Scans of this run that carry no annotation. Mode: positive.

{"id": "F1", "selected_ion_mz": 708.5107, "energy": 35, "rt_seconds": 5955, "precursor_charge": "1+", "mz": [607.246, 663.405], "intensity": [25, 100]}

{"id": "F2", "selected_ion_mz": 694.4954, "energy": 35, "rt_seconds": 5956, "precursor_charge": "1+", "mz": [607.426, 663.372], "intensity": [6, 100]}

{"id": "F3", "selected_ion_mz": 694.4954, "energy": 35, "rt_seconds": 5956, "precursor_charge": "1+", "mz": [663.720, 664.410], "intensity": [5, 100]}

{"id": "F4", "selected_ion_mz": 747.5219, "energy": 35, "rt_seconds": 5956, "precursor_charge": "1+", "mz": [279.317, 395.310, 509.461, 608.443, 663.518, 664.290, 665.821, 674.482], "intensity": [37, 30, 23, 48, 10, 100, 20, 25]}

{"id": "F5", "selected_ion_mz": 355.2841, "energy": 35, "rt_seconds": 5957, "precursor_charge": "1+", "mz": [120.986, 225.243, 245.291, 263.159, 265.200, 267.128, 281.116, 314.020, 319.236, 337.232], "intensity": [4, 5, 28, 43, 6, 5, 14, 18, 8, 100]}

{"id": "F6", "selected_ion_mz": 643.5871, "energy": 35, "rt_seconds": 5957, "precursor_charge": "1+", "mz": [265.077, 368.837, 390.091, 445.835, 455.546, 463.278, 502.219, 507.366, 508.668, 600.805, 611.530, 612.478, 619.183, 625.717, 627.072], "intensity": [40, 18, 20, 50, 31, 17, 100, 95, 21, 16, 41, 32, 47, 54, 28]}

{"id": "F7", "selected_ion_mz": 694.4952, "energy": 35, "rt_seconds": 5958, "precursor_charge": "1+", "mz": [607.390, 663.366], "intensity": [5, 100]}

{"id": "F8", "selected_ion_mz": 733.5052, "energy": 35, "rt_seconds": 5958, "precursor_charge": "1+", "mz": [453.530, 508.238, 611.106, 612.120, 631.573, 715.221, 716.195], "intensity": [20, 5, 39, 65, 6, 30, 100]}

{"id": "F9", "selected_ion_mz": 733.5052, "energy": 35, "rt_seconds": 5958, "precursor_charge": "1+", "mz": [363.363, 415.470, 547.232, 572.252, 588.054, 612.250, 613.263, 615.773, 643.459, 673.255, 716.036, 717.334], "intensity": [4, 10, 12, 6, 7, 46, 25, 13, 7, 8, 46, 100]}

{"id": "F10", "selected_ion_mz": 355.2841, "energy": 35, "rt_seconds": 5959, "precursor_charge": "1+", "mz": [179.165, 224.990, 263.149, 265.310, 281.275, 313.688, 337.247], "intensity": [4, 5, 56, 10, 8, 20, 100]}

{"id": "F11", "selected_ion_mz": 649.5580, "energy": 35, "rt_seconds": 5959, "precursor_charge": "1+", "mz": [218.242, 311.293, 318.151, 351.413, 369.373, 397.341, 413.166, 483.227, 517.138, 529.338, 533.487, 544.411, 555.740, 575.648, 593.608, 631.553, 632.354, 633.051], "intensity": [4, 5, 5, 8, 7, 12, 12, 7, 4, 13, 9, 9, 5, 100, 23, 17, 7, 7]}

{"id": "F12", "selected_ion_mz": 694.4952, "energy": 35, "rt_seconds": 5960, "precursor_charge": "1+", "mz": [663.332], "intensity": [100]}

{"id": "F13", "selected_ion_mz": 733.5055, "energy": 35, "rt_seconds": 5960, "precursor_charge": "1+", "mz": [417.139, 419.174, 463.066, 508.195, 519.765, 545.326, 551.948, 610.530, 611.490, 612.311, 653.293, 666.651, 715.125, 716.366, 720.037], "intensity": [8, 6, 4, 15, 11, 10, 5, 7, 37, 79, 5, 7, 42, 100, 10]}

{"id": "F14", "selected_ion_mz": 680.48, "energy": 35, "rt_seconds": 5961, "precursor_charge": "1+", "mz": [325.653, 339.422, 348.824, 425.305, 431.838, 465.386, 481.356, 585.349, 611.039, 614.212, 633.727, 663.350, 664.294], "intensity": [27, 88, 46, 25, 36, 29, 18, 63, 20, 49, 37, 100, 43]}

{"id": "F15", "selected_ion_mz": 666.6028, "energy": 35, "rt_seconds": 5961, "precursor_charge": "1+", "mz": [177.123, 282.251, 463.433, 553.534, 554.347, 574.327, 581.895, 608.394, 610.294, 610.946, 614.678, 648.395], "intensity": [4, 6, 11, 15, 16, 4, 16, 6, 100, 6, 9, 16]}

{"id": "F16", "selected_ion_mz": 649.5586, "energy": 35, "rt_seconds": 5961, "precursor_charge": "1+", "mz": [241.232, 297.294, 303.080, 311.252, 385.385, 399.207, 472.506, 492.394, 505.415, 564.428, 574.406, 575.070, 575.691, 585.858, 589.277, 593.543, 604.178, 618.318, 619.480, 631.392, 632.192], "intensity": [6, 15, 6, 13, 14, 13, 7, 6, 11, 16, 11, 11, 100, 4, 14, 27, 11, 16, 5, 42, 26]}

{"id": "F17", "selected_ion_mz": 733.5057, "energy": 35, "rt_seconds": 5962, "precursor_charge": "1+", "mz": [478.747, 540.543, 567.550, 611.057, 612.299, 666.232, 698.290, 715.317, 716.137], "intensity": [7, 7, 7, 31, 100, 7, 5, 45, 69]}

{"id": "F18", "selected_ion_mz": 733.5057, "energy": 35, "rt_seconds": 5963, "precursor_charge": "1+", "mz": [274.784, 330.407, 407.204, 423.081, 425.400, 436.081, 443.333, 470.435, 495.429, 524.318, 565.707, 599.703, 609.606, 612.145, 613.305, 620.473, 663.281, 664.663, 669.352, 680.770, 685.128, 690.625, 697.909, 699.268, 715.423, 716.358, 717.157], "intensity": [7, 5, 11, 4, 10, 17, 6, 5, 9, 5, 13, 7, 7, 5, 100, 6, 19, 4, 6, 12, 17, 7, 18, 22, 55, 21, 94]}

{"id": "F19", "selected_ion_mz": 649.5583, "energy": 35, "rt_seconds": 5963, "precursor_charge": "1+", "mz": [311.185, 323.167, 351.084, 369.244, 529.834, 543.022, 560.855, 575.634, 593.474, 614.549, 618.333, 631.570, 632.302], "intensity": [8, 13, 9, 23, 5, 5, 6, 100, 4, 4, 4, 10, 6]}

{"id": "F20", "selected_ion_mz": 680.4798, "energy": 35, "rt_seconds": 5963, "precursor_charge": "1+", "mz": [210.059, 469.530, 584.587, 663.651], "intensity": [8, 32, 100, 82]}

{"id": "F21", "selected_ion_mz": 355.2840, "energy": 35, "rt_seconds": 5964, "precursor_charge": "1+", "mz": [165.143, 245.233, 247.123, 263.240, 265.124, 267.049, 280.912, 313.076, 314.223, 319.342, 327.100, 337.347], "intensity": [7, 53, 10, 89, 9, 9, 11, 11, 23, 6, 8, 100]}

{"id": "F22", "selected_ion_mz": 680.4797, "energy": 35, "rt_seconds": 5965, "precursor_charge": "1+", "mz": [319.244, 324.704, 399.401, 409.921, 505.685, 551.268, 558.067, 585.795, 591.299, 607.442, 608.710, 611.159, 625.707, 634.329, 645.399, 662.752, 663.775, 664.632, 672.417], "intensity": [25, 12, 23, 26, 10, 15, 22, 34, 7, 12, 24, 34, 14, 60, 14, 30, 100, 30, 61]}

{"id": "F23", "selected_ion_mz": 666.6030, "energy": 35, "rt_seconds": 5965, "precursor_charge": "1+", "mz": [309.084, 324.938, 419.194, 497.697, 498.398, 511.739, 534.438, 552.976, 554.183, 609.290, 610.432, 631.092, 647.675], "intensity": [13, 5, 28, 7, 10, 5, 9, 7, 20, 16, 100, 7, 4]}

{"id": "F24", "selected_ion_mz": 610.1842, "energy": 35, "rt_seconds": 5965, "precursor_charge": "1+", "mz": [221.185, 267.158, 281.086, 298.702, 355.129, 359.442, 384.463, 465.893, 592.759], "intensity": [5, 20, 10, 5, 100, 7, 6, 6, 8]}

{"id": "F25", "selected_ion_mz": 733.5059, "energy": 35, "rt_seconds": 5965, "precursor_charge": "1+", "mz": [207.136, 307.354, 314.019, 330.145, 408.197, 412.496, 457.504, 483.530, 508.407, 509.542, 521.250, 605.734, 611.651, 612.294, 613.561, 685.627, 714.860, 716.577, 717.439], "intensity": [34, 36, 17, 18, 48, 12, 43, 8, 21, 20, 20, 8, 45, 18, 79, 13, 60, 100, 50]}

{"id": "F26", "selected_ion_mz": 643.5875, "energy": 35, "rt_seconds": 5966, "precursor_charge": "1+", "mz": [265.119, 295.150, 371.446, 385.387, 441.149, 461.053, 475.058, 499.356, 544.541, 555.363, 573.075, 584.573, 585.629, 594.384, 612.255, 615.560, 625.634, 626.288, 635.338], "intensity": [40, 28, 19, 22, 24, 42, 24, 51, 28, 15, 35, 17, 17, 52, 30, 34, 100, 46, 41]}

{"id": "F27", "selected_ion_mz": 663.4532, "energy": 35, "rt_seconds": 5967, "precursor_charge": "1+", "mz": [496.452, 551.298, 552.376, 607.348, 608.430], "intensity": [5, 17, 44, 22, 100]}

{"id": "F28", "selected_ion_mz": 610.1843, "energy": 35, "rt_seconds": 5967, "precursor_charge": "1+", "mz": [266.909, 281.138, 339.177, 355.114, 371.129, 398.951, 414.911, 426.971], "intensity": [21, 7, 5, 100, 7, 5, 4, 4]}

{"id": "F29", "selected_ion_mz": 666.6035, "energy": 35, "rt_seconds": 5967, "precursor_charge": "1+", "mz": [252.277, 279.906, 329.375, 401.418, 504.351, 531.828, 553.272, 554.354, 596.678, 608.658, 609.641, 610.433, 648.230, 649.595], "intensity": [11, 5, 6, 6, 5, 8, 13, 19, 4, 5, 42, 100, 12, 11]}

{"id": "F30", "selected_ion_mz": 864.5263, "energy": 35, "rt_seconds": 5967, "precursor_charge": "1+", "mz": [295.183, 329.244, 432.985, 483.721, 743.255, 847.279], "intensity": [4, 4, 5, 5, 30, 100]}

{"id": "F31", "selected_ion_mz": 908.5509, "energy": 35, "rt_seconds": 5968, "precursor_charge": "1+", "mz": [269.060, 327.248, 329.388, 338.420, 355.440, 373.313, 396.913, 433.373, 477.338, 548.873, 551.211, 577.476, 594.154, 609.114, 618.672, 626.285, 653.640, 665.705, 697.613, 699.718, 741.409, 742.769, 768.646, 787.044, 803.368, 847.383, 873.665, 889.646, 890.591, 891.216, 891.830], "intensity": [12, 5, 21, 5, 5, 5, 12, 8, 15, 15, 8, 11, 5, 7, 9, 7, 9, 15, 13, 17, 14, 9, 20, 72, 12, 12, 4, 26, 27, 100, 4]}

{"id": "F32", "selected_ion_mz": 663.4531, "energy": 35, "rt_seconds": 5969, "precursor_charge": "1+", "mz": [495.412, 551.388, 607.337], "intensity": [7, 55, 100]}

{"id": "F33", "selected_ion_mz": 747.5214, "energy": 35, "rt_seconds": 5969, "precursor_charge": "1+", "mz": [612.208, 662.892, 663.547, 730.517], "intensity": [5, 24, 100, 10]}

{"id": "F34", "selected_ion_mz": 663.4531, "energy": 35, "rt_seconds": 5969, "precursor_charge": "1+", "mz": [495.352, 496.286, 551.296, 552.393, 607.501, 608.374], "intensity": [5, 8, 20, 43, 44, 100]}

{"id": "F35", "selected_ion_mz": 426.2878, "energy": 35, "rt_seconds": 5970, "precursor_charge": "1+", "mz": [123.051, 209.049, 212.967, 237.293, 265.303, 281.192, 339.366, 381.294, 408.304, 409.064], "intensity": [43, 24, 31, 9, 67, 89, 20, 17, 100, 27]}

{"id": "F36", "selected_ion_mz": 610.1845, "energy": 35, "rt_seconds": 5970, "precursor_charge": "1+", "mz": [267.108, 281.105, 355.132, 371.127, 591.644, 592.668], "intensity": [18, 8, 100, 5, 4, 6]}

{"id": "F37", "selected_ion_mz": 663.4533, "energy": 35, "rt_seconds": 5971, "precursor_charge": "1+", "mz": [551.333, 607.320], "intensity": [50, 100]}

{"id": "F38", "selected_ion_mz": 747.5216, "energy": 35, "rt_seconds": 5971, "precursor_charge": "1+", "mz": [607.291, 663.427, 729.474, 730.482], "intensity": [4, 100, 10, 7]}

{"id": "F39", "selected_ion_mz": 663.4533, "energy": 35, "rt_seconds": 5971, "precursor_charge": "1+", "mz": [496.447, 551.449, 552.396, 607.508, 608.457], "intensity": [4, 18, 46, 22, 100]}

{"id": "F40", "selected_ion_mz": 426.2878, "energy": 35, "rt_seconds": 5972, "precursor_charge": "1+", "mz": [152.983, 181.092, 199.161, 215.026, 243.182, 245.234, 251.993, 257.283, 263.297, 265.332, 270.947, 328.017, 339.285, 355.269, 366.071, 376.028, 391.117, 408.328], "intensity": [11, 7, 7, 22, 15, 4, 7, 4, 14, 17, 9, 14, 30, 5, 27, 15, 6, 100]}

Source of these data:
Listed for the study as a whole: food metagenome, blank sample
Mass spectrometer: LTQ-FT (Thermo Fisher Scientific)
Run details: food: Liquid milk; organism: food metagenome
Project: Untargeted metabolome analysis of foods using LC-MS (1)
